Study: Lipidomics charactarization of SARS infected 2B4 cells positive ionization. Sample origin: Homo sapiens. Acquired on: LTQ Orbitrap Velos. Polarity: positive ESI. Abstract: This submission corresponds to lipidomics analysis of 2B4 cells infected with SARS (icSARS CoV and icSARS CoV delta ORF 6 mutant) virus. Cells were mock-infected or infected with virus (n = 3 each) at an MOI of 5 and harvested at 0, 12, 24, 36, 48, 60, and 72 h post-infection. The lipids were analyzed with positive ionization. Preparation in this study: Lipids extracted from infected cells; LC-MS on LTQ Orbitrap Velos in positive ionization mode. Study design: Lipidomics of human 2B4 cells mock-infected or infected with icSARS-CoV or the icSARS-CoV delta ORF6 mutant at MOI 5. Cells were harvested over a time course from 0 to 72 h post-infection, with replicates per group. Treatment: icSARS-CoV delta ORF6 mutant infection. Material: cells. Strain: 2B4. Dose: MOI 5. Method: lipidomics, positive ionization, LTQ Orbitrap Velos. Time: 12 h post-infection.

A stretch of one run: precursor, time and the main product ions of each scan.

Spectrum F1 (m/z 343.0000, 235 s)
dominant [>40%] at m/z 326.9500,325.1474.
intermediate [10-40%] at m/z 240.1882,312.9954,243.0585,326.1231.
minor [<10%] at m/z 333.8156,324.1149,327.9783,269.1029.

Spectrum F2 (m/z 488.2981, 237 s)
dominant [>40%] at m/z 470.2675,415.2352,352.9508,479.0510,471.3163.
intermediate [10-40%] at m/z 479.9330,444.2937,401.0050,429.1916,466.2050.

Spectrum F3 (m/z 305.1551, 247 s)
dominant [>40%] at m/z 287.1973.
intermediate [10-40%] at m/z 269.1281,261.2585,288.1064,122.0459,297.0388,260.1533.
minor [<10%] at m/z 250.0633,216.9597,175.9574.

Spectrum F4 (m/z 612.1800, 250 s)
dominant [>40%] at m/z 357.0645,355.0672.
intermediate [10-40%] at m/z 356.0679,285.0080,221.0827,287.0040,149.0439,299.0596,239.0934,286.0069.

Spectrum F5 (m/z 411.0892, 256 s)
dominant [>40%] at m/z 393.0723,274.9282,369.1574.
intermediate [10-40%] at m/z 394.1234,402.3829,367.1346,403.3148,376.0829,375.1188.
minor [<10%] at m/z 404.8506.

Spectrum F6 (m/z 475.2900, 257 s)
dominant [>40%] at m/z 419.2087.
intermediate [10-40%] at m/z 458.1572,457.2357,445.1910.
minor [<10%] at m/z 363.1958,416.1757,415.2372,466.0599,466.8942,439.0273.

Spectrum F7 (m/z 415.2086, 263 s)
dominant [>40%] at m/z 119.0253.
intermediate [10-40%] at m/z 295.0536,397.1791.
minor [<10%] at m/z 126.9923,133.0129,406.3703,277.1115,398.2625,279.1461,280.1250.

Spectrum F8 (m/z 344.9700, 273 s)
dominant [>40%] at m/z 327.1125,328.1935.
intermediate [10-40%] at m/z 329.0449.
minor [<10%] at m/z 326.1804,315.0070,309.1725,233.1198,288.2097,297.1707,245.1085.

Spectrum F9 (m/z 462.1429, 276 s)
dominant [>40%] at m/z 445.1046.
intermediate [10-40%] at m/z 444.0472.
minor [<10%] at m/z 452.9678,432.3420,454.0554,387.7462,429.0618,427.2047,347.2923,370.2551.

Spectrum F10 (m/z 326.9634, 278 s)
dominant [>40%] at m/z 133.0333,309.1356,250.9885,221.1074,177.0583.
intermediate [10-40%] at m/z 89.0365,239.0993,283.1588,310.0948.
minor [<10%] at m/z 265.1650.

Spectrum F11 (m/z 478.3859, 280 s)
dominant [>40%] at m/z 460.2158,461.0965.
intermediate [10-40%] at m/z 448.2640,418.2906,443.2369,462.0334,469.8036.
minor [<10%] at m/z 469.0275,422.3041,432.0307.

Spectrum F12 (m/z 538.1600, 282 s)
dominant [>40%] at m/z 521.1672.
intermediate [10-40%] at m/z 505.1462,520.3617.
minor [<10%] at m/z 283.0125,281.0455,282.0609,519.5463,433.2618,522.1742,504.2900.

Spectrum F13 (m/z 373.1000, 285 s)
dominant [>40%] at m/z 357.0099.
intermediate [10-40%] at m/z 356.1832,355.1262.
minor [<10%] at m/z 357.7098,187.0200,313.1334,227.0979.

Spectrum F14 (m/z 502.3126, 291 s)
dominant [>40%] at m/z 485.2589.
intermediate [10-40%] at m/z 484.1637,361.2310,415.1766.
minor [<10%] at m/z 493.1264,281.0672,177.0031,466.1038,132.9909,459.3271.

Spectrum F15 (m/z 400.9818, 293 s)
dominant [>40%] at m/z 383.1712,371.1852.
intermediate [10-40%] at m/z 384.2578,300.1398,341.2223,301.1066,386.0609,382.2323,299.1646,365.2755.

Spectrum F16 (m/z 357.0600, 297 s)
dominant [>40%] at m/z 339.1491,268.9452,340.1393.
intermediate [10-40%] at m/z 348.7208,267.1694,341.0941,348.0726,245.1297,268.0405,287.0968.

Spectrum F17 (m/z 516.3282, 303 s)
dominant [>40%] at m/z 498.2284,499.2714.
intermediate [10-40%] at m/z 506.9667,516.3354,508.1692,481.1668,430.8802,456.1437,472.2819,480.2112.

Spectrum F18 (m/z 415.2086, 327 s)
dominant [>40%] at m/z 119.0284.
intermediate [10-40%] at m/z 295.0747,397.1689.
minor [<10%] at m/z 398.0762,277.0618,133.0161,126.9580,406.4669,279.1226,247.1511.

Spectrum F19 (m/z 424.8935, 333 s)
dominant [>40%] at m/z 158.8996.
intermediate [10-40%] at m/z 407.0950,406.1291.
minor [<10%] at m/z 330.9207,407.9904,383.9249,311.0054,415.6625,364.7669,416.4624.

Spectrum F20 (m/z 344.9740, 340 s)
dominant [>40%] at m/z 327.0973.
intermediate [10-40%] at m/z 328.1762,328.9290,326.0885,250.8155.
minor [<10%] at m/z 299.2006,315.1111,285.1094,230.9772,116.1078.

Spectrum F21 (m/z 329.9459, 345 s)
dominant [>40%] at m/z 312.0607,288.8737.
intermediate [10-40%] at m/z 311.3141,313.0681,225.1378,254.0198.
minor [<10%] at m/z 320.9481,226.1668,216.0026,251.9926.

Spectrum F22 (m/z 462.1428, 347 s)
dominant [>40%] at m/z 445.0387.
intermediate [10-40%] at m/z 444.0466,420.8123,367.8770.
minor [<10%] at m/z 427.2002,445.6768,403.0174,385.9404,368.9148,347.8107.

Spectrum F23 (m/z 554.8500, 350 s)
dominant [>40%] at m/z 460.8594.
intermediate [10-40%] at m/z 537.1530,536.4030,546.7551,494.8421,513.9021,538.0938.
minor [<10%] at m/z 478.9209,545.6501,525.1989.

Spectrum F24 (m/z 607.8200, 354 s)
dominant [>40%] at m/z 590.7459.
intermediate [10-40%] at m/z 591.3580.
minor [<10%] at m/z 589.4393,494.1293,493.3709,598.5540,591.9874,599.6099,566.8505,563.2999.

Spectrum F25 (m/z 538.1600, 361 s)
dominant [>40%] at m/z 521.1099,496.8095.
intermediate [10-40%] at m/z 505.0915,477.8430,520.2358,497.7994,521.8766.
minor [<10%] at m/z 283.0154,514.7775,495.8772.

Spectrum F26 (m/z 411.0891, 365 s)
dominant [>40%] at m/z 393.1176,297.0681,393.9884,369.9445.
intermediate [10-40%] at m/z 369.1211,402.7260,365.2739,381.1301,388.0175,295.2881.

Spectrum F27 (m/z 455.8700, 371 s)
dominant [>40%] at m/z 438.7262.
intermediate [10-40%] at m/z 425.2275,437.3961,395.2854,361.8724.
minor [<10%] at m/z 446.9574,414.8877,342.0578,426.2761,396.2114.

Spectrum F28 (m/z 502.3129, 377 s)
dominant [>40%] at m/z 485.1610,460.9435,461.8945,484.2334.
intermediate [10-40%] at m/z 361.3067,493.9372,486.0348,493.0779.
minor [<10%] at m/z 479.9137,459.9705.

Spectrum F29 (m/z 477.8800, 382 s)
dominant [>40%] at m/z 436.8433.
intermediate [10-40%] at m/z 454.8493,460.1389,363.0486.
minor [<10%] at m/z 461.0541,383.9640,364.0108,459.3093,377.0800,447.3091.

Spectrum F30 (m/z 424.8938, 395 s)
dominant [>40%] at m/z 158.9246,407.1384.
intermediate [10-40%] at m/z 406.1624.
minor [<10%] at m/z 408.1571,330.9545,383.9369,311.0047,389.1773,416.1375,381.1830.

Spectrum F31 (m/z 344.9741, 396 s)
dominant [>40%] at m/z 327.1169.
intermediate [10-40%] at m/z 328.1062,328.9539,326.1572.
minor [<10%] at m/z 250.9480,299.1320,285.1149,309.1670,314.9667,275.1616.

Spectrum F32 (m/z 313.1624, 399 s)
dominant [>40%] at m/z 195.1013,295.0594.
intermediate [10-40%] at m/z 255.1010.
minor [<10%] at m/z 239.1471,296.1528,267.1261,271.0663,205.1053,237.2254,285.1559.

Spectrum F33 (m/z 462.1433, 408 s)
dominant [>40%] at m/z 445.1058,444.1524.
intermediate [10-40%] at m/z 420.8554,427.2053.
minor [<10%] at m/z 367.9854,432.1519,403.1034,402.3231,418.2591,426.5005.

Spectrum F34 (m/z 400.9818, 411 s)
dominant [>40%] at m/z 383.2173.
intermediate [10-40%] at m/z 371.1519,384.2042,385.9247,300.1544,329.1206,392.0181,392.6945,355.1768,299.2098.

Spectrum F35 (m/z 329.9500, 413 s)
dominant [>40%] at m/z 312.1260,311.2238,313.1618.
intermediate [10-40%] at m/z 288.8454,283.1366.
minor [<10%] at m/z 286.0811,321.2542,163.1837,254.1249,215.1395.

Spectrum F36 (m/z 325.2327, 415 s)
dominant [>40%] at m/z 255.1055.
intermediate [10-40%] at m/z 211.1046,307.1126.
minor [<10%] at m/z 209.0795,165.0301,279.1340,308.1432,230.8875,290.2601,233.1562.

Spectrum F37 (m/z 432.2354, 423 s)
dominant [>40%] at m/z 320.9166,322.8949,415.1712,414.1780.
intermediate [10-40%] at m/z 321.9151,318.8966,343.9825,319.9589,402.1630.
minor [<10%] at m/z 210.8913.

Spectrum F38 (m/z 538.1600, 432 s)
dominant [>40%] at m/z 521.1113.
intermediate [10-40%] at m/z 520.1754,505.0954,496.8701.
minor [<10%] at m/z 521.8345,283.0043,519.4673,477.8000,281.0337,497.9107.

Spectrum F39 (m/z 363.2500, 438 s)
dominant [>40%] at m/z 307.0936,345.0682.
intermediate [10-40%] at m/z 247.1025,327.0991,346.1430,269.0840.
minor [<10%] at m/z 293.2267,329.0353,317.1480,149.0567.

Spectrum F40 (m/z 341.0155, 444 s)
dominant [>40%] at m/z 323.1765.
intermediate [10-40%] at m/z 324.1031,322.1649,251.1468,295.1876,305.1507.
minor [<10%] at m/z 325.9930,285.1458,325.0714,270.1086.

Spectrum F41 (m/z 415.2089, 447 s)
dominant [>40%] at m/z 119.0476.
intermediate [10-40%] at m/z 295.0748,397.2414.
minor [<10%] at m/z 126.9839,276.9939,133.0518,398.2523,279.0922,247.1319,91.0797.

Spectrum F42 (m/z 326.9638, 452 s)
dominant [>40%] at m/z 309.1035,251.0397.
intermediate [10-40%] at m/z 281.1268,256.1841,269.1393,308.1375,255.1677.
minor [<10%] at m/z 233.1467,253.0851,310.1158.

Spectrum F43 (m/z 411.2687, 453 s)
dominant [>40%] at m/z 393.1764,365.2229.
intermediate [10-40%] at m/z 394.1570,369.0923,402.2328,265.1212,367.2512,375.2173.
minor [<10%] at m/z 133.0066,351.2323.

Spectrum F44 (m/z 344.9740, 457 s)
dominant [>40%] at m/z 327.1251.
intermediate [10-40%] at m/z 328.1349,326.0818.
minor [<10%] at m/z 328.9510,233.0914,299.1530,288.3253,285.2197,309.1170,313.1823.

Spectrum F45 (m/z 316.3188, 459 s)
dominant [>40%] at m/z 298.1421,299.0913,214.0240.
intermediate [10-40%] at m/z 195.1203,211.1357,270.2384,272.1691,275.0316,196.1242,226.1751.

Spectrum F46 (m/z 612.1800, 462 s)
dominant [>40%] at m/z 357.0080,594.3361,355.0127.
intermediate [10-40%] at m/z 595.2432,356.0309,577.2183,579.0513,498.0309,595.9832,600.9617.

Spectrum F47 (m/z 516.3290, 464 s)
dominant [>40%] at m/z 499.3461,498.3362,474.8637.
intermediate [10-40%] at m/z 507.2187,475.9163,481.2484,486.3301,507.8634,455.9670,473.4388.

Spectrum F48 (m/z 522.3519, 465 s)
dominant [>40%] at m/z 504.3173,505.2287.
intermediate [10-40%] at m/z 184.0342,487.2272.
minor [<10%] at m/z 463.1424,481.0029,506.1440,462.1600,492.0390,478.3530.

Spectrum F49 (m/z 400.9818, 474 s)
dominant [>40%] at m/z 383.1603.
intermediate [10-40%] at m/z 319.0535,265.1298,281.1324,371.1967,385.9629,382.2118,331.0738,384.0964,287.0862.

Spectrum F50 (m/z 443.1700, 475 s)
dominant [>40%] at m/z 309.0216,425.1717,119.0266,413.2200.
intermediate [10-40%] at m/z 291.0431,158.8978,293.0583,279.1628,426.1871,132.9909.

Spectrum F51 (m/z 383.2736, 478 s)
dominant [>40%] at m/z 269.1947,313.1689.
intermediate [10-40%] at m/z 165.0976,209.0725,247.1812.
minor [<10%] at m/z 365.2284,337.2466,291.2747,366.2216,255.1734.

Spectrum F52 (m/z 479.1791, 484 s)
dominant [>40%] at m/z 461.0524,462.0929,119.0158.
intermediate [10-40%] at m/z 397.1293,251.0875,279.0993,361.0834,449.2068,419.2263.
minor [<10%] at m/z 365.0399.

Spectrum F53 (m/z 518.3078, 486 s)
dominant [>40%] at m/z 501.1919,500.2682,442.1981.
intermediate [10-40%] at m/z 483.3053,509.0590,472.2298,477.8441,377.2916,431.2170,488.4634.

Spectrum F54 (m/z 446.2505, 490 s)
dominant [>40%] at m/z 431.0825,429.1632.
intermediate [10-40%] at m/z 430.1711,401.1637,119.1029,417.3239,174.8996.
minor [<10%] at m/z 438.0597,403.1091,151.0823.

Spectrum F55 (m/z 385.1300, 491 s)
dominant [>40%] at m/z 302.9985.
intermediate [10-40%] at m/z 270.1381,220.9126.
minor [<10%] at m/z 314.1412,269.1215,367.1912,165.0421,210.0639,313.1776,166.0444.

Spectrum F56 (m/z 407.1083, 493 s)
dominant [>40%] at m/z 325.0006.
intermediate [10-40%] at m/z 389.1503,407.1125.
minor [<10%] at m/z 390.1444,379.1575,361.1800,242.9676,371.2016,363.2003,337.2382.

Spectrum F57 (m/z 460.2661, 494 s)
dominant [>40%] at m/z 443.1847,377.9829,442.2408,414.1808.
intermediate [10-40%] at m/z 379.9816,415.2355,419.0316,418.3661,460.2654.
minor [<10%] at m/z 397.1516.

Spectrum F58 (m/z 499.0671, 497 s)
dominant [>40%] at m/z 481.2423,431.1509.
intermediate [10-40%] at m/z 443.2347,482.1865,480.1996,405.0147,463.3082,489.9753,469.3155,413.2304.

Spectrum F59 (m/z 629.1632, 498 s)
dominant [>40%] at m/z 573.0903.
intermediate [10-40%] at m/z 393.0636,449.1323.
minor [<10%] at m/z 574.1105,341.2868,493.1316,342.2660,611.2979,180.9428,612.1299.

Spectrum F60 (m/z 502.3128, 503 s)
dominant [>40%] at m/z 485.2678,484.2426,361.2924.
intermediate [10-40%] at m/z 493.3250,459.2338.
minor [<10%] at m/z 472.1426,426.1453,351.7358,467.0685,429.3839.

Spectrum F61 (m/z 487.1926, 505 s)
dominant [>40%] at m/z 119.0523,469.1649.
intermediate [10-40%] at m/z 457.1572,470.1701,478.6508,443.2540,441.3121.
minor [<10%] at m/z 417.3092,371.2018,367.2041.

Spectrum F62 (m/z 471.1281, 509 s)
dominant [>40%] at m/z 453.2255,441.2202.
intermediate [10-40%] at m/z 401.2864,454.2022,411.2443,371.2422,461.9123,425.3108,443.1869,119.0876.

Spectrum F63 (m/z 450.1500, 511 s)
dominant [>40%] at m/z 394.0887.
intermediate [10-40%] at m/z 393.0861,433.2025.
minor [<10%] at m/z 432.2580,395.0837,415.2334,431.2786,387.2932.

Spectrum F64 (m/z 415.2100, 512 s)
dominant [>40%] at m/z 119.0482.
intermediate [10-40%] at m/z 295.0742,397.2372.
minor [<10%] at m/z 277.0690,127.0529,133.0087,279.0891,91.0561,247.1124,398.2342.

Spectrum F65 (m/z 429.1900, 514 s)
dominant [>40%] at m/z 119.0506.
intermediate [10-40%] at m/z 411.1691,340.9913.
minor [<10%] at m/z 318.8837,279.1234,309.0964,132.9962,91.0441,116.9840,412.1472.

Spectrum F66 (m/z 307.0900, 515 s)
dominant [>40%] at m/z 289.1336,251.0317.
intermediate [10-40%] at m/z 237.1465,247.1998,233.2002,213.0990,279.2650,263.1101,261.2040,271.1807.

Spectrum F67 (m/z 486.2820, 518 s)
dominant [>40%] at m/z 468.1815,469.1569,352.1263,336.0933,318.1077.
intermediate [10-40%] at m/z 207.0233,119.0344,477.0782,450.2681,238.0589.

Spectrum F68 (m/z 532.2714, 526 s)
dominant [>40%] at m/z 515.2191,497.2437.
intermediate [10-40%] at m/z 441.1581,514.2690,459.1713.
minor [<10%] at m/z 453.2984,413.2000,523.1854,303.1169,504.1227.

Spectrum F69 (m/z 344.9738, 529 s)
dominant [>40%] at m/z 327.1622.
intermediate [10-40%] at m/z 328.1933,329.0353,289.1683.
minor [<10%] at m/z 309.1631,299.2231,233.0883,285.1368,288.2059,313.1971.

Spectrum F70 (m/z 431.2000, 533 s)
dominant [>40%] at m/z 413.1693,119.0397.
intermediate [10-40%] at m/z 251.0738,311.0824,320.8857,134.9984,223.0824,320.0870,281.0637,267.0789.

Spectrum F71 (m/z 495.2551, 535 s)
dominant [>40%] at m/z 395.2320,477.2392.
intermediate [10-40%] at m/z 221.0637,478.1551.
minor [<10%] at m/z 439.1863,327.1687,277.1547,377.1575,347.1790,270.9966.

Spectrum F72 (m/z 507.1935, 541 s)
dominant [>40%] at m/z 490.1544,427.1567.
intermediate [10-40%] at m/z 489.2403.
minor [<10%] at m/z 472.2067,451.2413,477.2870,497.9713,447.1017,461.2643,445.2574.

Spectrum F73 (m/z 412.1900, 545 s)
dominant [>40%] at m/z 395.1346,227.0363.
intermediate [10-40%] at m/z 209.0618,394.3704.
minor [<10%] at m/z 132.9995,134.0042,244.0646,393.2492,243.0111,245.0844.

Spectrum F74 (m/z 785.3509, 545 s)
dominant [>40%] at m/z 785.3500.
intermediate [10-40%] at m/z 541.2211,413.1744,599.2623,184.0720,581.2523,453.2057,355.1335,395.1644.
minor [<10%] at m/z 639.2936.

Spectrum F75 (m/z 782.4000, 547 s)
dominant [>40%] at m/z 184.0720.
intermediate [10-40%] at m/z 187.0949,146.9805,188.0984,599.4971,374.1864,245.1361.
minor [<10%] at m/z 373.1833,375.1858,207.9960.

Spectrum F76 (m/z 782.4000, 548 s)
dominant [>40%] at m/z 747.3902,723.5801.
intermediate [10-40%] at m/z 764.3608,183.9858,765.3908.
minor [<10%] at m/z 782.3981,597.5157,599.5835,746.3699,628.6021.

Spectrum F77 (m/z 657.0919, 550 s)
dominant [>40%] at m/z 639.2741,565.1256.
intermediate [10-40%] at m/z 638.4863,640.3056,463.1352,622.3126,613.2879.
minor [<10%] at m/z 568.2994,621.1736,648.3072.

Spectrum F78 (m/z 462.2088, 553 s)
dominant [>40%] at m/z 445.1520.
intermediate [10-40%] at m/z 444.1944,427.2337.
minor [<10%] at m/z 418.2119,416.2602,402.2320,453.0850,380.0604,431.2794,392.3051.

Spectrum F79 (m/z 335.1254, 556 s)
dominant [>40%] at m/z 241.0341.
intermediate [10-40%] at m/z 317.1199,265.1030.
minor [<10%] at m/z 213.1073,289.1966,307.0941,233.0457,299.1447,293.1323,318.0863.

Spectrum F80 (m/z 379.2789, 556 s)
dominant [>40%] at m/z 265.1751,379.2782.
intermediate [10-40%] at m/z 309.2007,233.1472.
minor [<10%] at m/z 151.0723,93.8844,310.0049,173.9800,153.9387,225.1600.

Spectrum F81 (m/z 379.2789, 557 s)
dominant [>40%] at m/z 265.1818,309.1830.
intermediate [10-40%] at m/z 361.1902,333.2123,303.1991.
minor [<10%] at m/z 362.1607,349.2487,351.2458,233.0915,343.1595.

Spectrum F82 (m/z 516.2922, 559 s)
dominant [>40%] at m/z 499.1401.
intermediate [10-40%] at m/z 498.2875,460.2915.
minor [<10%] at m/z 481.2568,507.2605,500.2501,470.3162,459.3318,310.1828,508.1118.

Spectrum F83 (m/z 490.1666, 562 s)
dominant [>40%] at m/z 473.2198,472.1711,444.1843.
intermediate [10-40%] at m/z 427.1641,340.0706,279.0827,119.0364,455.2473,281.0978,431.2090.

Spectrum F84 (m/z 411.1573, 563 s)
dominant [>40%] at m/z 317.0934,393.2021,133.0012,293.1240.
intermediate [10-40%] at m/z 243.0595,355.1573,237.0568,210.1372,394.2103,277.1179.

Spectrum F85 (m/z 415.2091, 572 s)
dominant [>40%] at m/z 397.1832,119.0480.
intermediate [10-40%] at m/z 203.0882,313.1295,295.0741.
minor [<10%] at m/z 345.0573,277.0376,126.9839,379.1524,279.0702.

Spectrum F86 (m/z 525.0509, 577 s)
dominant [>40%] at m/z 507.3035,433.0526,506.3040,508.2228.
intermediate [10-40%] at m/z 489.2563,479.2425,469.2156,481.2754,495.3237,465.1970.

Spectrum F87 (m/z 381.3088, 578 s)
dominant [>40%] at m/z 364.2987,346.2907,363.3098.
intermediate [10-40%] at m/z 328.2716,347.2694,329.2465.
minor [<10%] at m/z 311.2353,220.1461,335.2216,345.1997.

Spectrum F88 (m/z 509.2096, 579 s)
dominant [>40%] at m/z 509.2102,424.1664,453.1698.
intermediate [10-40%] at m/z 119.0848.
minor [<10%] at m/z 491.2163,431.1903,107.0481,409.1443,481.1974,461.1965.

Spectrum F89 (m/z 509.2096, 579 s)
dominant [>40%] at m/z 491.2600,492.1814,453.1779.
intermediate [10-40%] at m/z 474.2018,424.1593,481.3244,463.3224.
minor [<10%] at m/z 465.2362,490.4420,479.2540.

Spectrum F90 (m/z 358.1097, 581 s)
dominant [>40%] at m/z 312.1046,340.1073,295.0834.
intermediate [10-40%] at m/z 341.1226,277.0773,294.0905,269.0508.
minor [<10%] at m/z 148.9860,193.9893,191.1514.

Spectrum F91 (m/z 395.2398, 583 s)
dominant [>40%] at m/z 221.0748.
intermediate [10-40%] at m/z 339.1700,277.1116,377.1766,201.0273.
minor [<10%] at m/z 347.1944,295.1667,203.0533,349.1763,83.0499.

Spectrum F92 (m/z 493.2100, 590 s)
dominant [>40%] at m/z 476.1928.
intermediate [10-40%] at m/z 458.1782,475.2894.
minor [<10%] at m/z 493.2041,476.8180,474.5662,484.8542,457.2860,447.2011,433.2630.

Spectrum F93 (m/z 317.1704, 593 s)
dominant [>40%] at m/z 299.1221.
intermediate [10-40%] at m/z 271.1317,261.0732.
minor [<10%] at m/z 289.1260,279.1367,281.2228,300.2044,275.1425,257.1655,273.1576.

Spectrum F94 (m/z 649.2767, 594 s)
dominant [>40%] at m/z 576.1563,558.1768,632.2761,530.1949,631.3191,614.2515.
intermediate [10-40%] at m/z 512.1841,514.2311,532.2322,420.1786.

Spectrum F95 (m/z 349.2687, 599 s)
dominant [>40%] at m/z 279.1445.
intermediate [10-40%] at m/z 235.1179,331.1671,303.1521.
minor [<10%] at m/z 317.0920,321.1402,332.2038,305.1750,313.1309,197.1577.

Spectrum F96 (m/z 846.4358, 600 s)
dominant [>40%] at m/z 415.2659,432.2274.
intermediate [10-40%] at m/z 712.4058,661.6802,507.3516,800.3704,803.7064,819.1999,838.6211,829.4639.

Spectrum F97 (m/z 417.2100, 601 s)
dominant [>40%] at m/z 119.0847,120.0880.
intermediate [10-40%] at m/z 121.0914.
minor [<10%] at m/z 91.0536.

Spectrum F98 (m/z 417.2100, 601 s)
dominant [>40%] at m/z 119.0410,120.0472.
intermediate [10-40%] at m/z 297.0987,121.0539,296.0870.
minor [<10%] at m/z 279.0615,399.1951,127.0770,278.0668,295.0872.

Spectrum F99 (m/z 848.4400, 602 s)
dominant [>40%] at m/z 649.5304,831.4985,663.5198,813.4844,830.5128,767.5512.
intermediate [10-40%] at m/z 812.7275,715.0626,417.2084,747.5554.

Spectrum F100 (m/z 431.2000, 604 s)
dominant [>40%] at m/z 135.0020,297.0800.
intermediate [10-40%] at m/z 119.0199,413.1773,279.0935.
minor [<10%] at m/z 281.1223,414.1919,311.1253,280.0668,133.1214.

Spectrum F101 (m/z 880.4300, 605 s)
dominant [>40%] at m/z 665.3368,845.4921,862.5021.
intermediate [10-40%] at m/z 880.4318,450.3268,820.7878,863.4103,793.6371,711.3507,827.4818.

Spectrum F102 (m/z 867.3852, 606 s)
dominant [>40%] at m/z 437.1776,453.1669.
intermediate [10-40%] at m/z 867.3860,849.5564,850.4657.
minor [<10%] at m/z 585.6458,607.5267,682.6129,807.4403,776.6627.

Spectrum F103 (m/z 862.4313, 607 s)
dominant [>40%] at m/z 827.4567,677.6202,844.6111.
intermediate [10-40%] at m/z 695.3303,845.5153,651.5989,775.6406,818.3601,602.5622,834.0078.

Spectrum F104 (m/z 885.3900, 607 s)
dominant [>40%] at m/z 454.1594,455.1544,453.1672.
intermediate [10-40%] at m/z 625.5364,282.9414,867.3418.
minor [<10%] at m/z 603.6239,868.3509,850.4675,624.6801.

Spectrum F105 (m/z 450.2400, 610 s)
dominant [>40%] at m/z 433.1958.
intermediate [10-40%] at m/z 432.3363,383.2189.
minor [<10%] at m/z 394.0867,415.2912,431.3107,299.0831,404.2420,393.1420,414.2455.

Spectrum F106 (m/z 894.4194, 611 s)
dominant [>40%] at m/z 876.4099,877.4877,859.5027.
intermediate [10-40%] at m/z 634.5964,612.5728,633.5952,760.3348,611.5854,841.4146,709.5323.

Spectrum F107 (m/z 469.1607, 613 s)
dominant [>40%] at m/z 133.0638,319.1128.
minor [<10%] at m/z 321.1282,169.0459,151.0743,279.1208,297.1313,129.0538,363.1194,269.0791.

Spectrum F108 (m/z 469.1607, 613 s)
dominant [>40%] at m/z 319.0687.
intermediate [10-40%] at m/z 451.2154.
minor [<10%] at m/z 321.0603,133.0249,452.2365,450.4723,423.2679,297.0832,409.2770,433.2241.

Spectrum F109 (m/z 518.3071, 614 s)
dominant [>40%] at m/z 501.2094,483.2734,500.2716.
intermediate [10-40%] at m/z 465.1959,297.0469,472.3162,462.1868.
minor [<10%] at m/z 509.2327,488.2406,509.9857.

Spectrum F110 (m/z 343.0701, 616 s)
dominant [>40%] at m/z 269.0881,343.0665,325.1482.
minor [<10%] at m/z 326.9563,297.1349,307.1573,324.1937,313.0804,287.0655,237.0279.

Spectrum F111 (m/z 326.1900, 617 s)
dominant [>40%] at m/z 207.1001,165.0896.
intermediate [10-40%] at m/z 235.0950,263.1627.
minor [<10%] at m/z 179.1056,151.0743,253.1050,291.1552,308.1694,255.1560.

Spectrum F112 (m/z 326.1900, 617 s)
dominant [>40%] at m/z 207.0532,291.0818.
intermediate [10-40%] at m/z 309.1068,263.1173,253.0635,308.2593.
minor [<10%] at m/z 225.0668,165.0291,281.1304,179.0372.

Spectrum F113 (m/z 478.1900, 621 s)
dominant [>40%] at m/z 461.2304,432.2115,460.2188,119.0202,119.9952.
intermediate [10-40%] at m/z 415.2091,251.0982,253.1295,358.1143,328.1357.

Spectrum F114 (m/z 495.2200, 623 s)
dominant [>40%] at m/z 478.2090.
intermediate [10-40%] at m/z 477.2198.
minor [<10%] at m/z 327.1170,460.2220,326.1223,134.9916,209.1339,210.0791,439.1685,449.2861.

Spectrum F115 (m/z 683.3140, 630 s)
dominant [>40%] at m/z 665.2984,666.4213,648.4410.
intermediate [10-40%] at m/z 674.8306,639.3519,269.2454,637.3582,647.3737,417.2172,498.4619.

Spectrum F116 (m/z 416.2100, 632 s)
dominant [>40%] at m/z 119.0470,120.0519.
intermediate [10-40%] at m/z 296.0977,295.0910.
minor [<10%] at m/z 126.9875,278.0698,277.0834,133.0190,91.0552,280.0692.

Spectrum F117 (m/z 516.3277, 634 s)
dominant [>40%] at m/z 499.2086.
intermediate [10-40%] at m/z 498.1703,481.1880.
minor [<10%] at m/z 486.1776,375.2809,415.1908,138.0027,382.2473,460.3267,456.3107.

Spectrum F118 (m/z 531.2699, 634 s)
dominant [>40%] at m/z 411.1891,307.1064,235.1459,397.2065.
intermediate [10-40%] at m/z 119.0611,133.0350,243.0833,279.0962,261.0934.
minor [<10%] at m/z 237.1357.
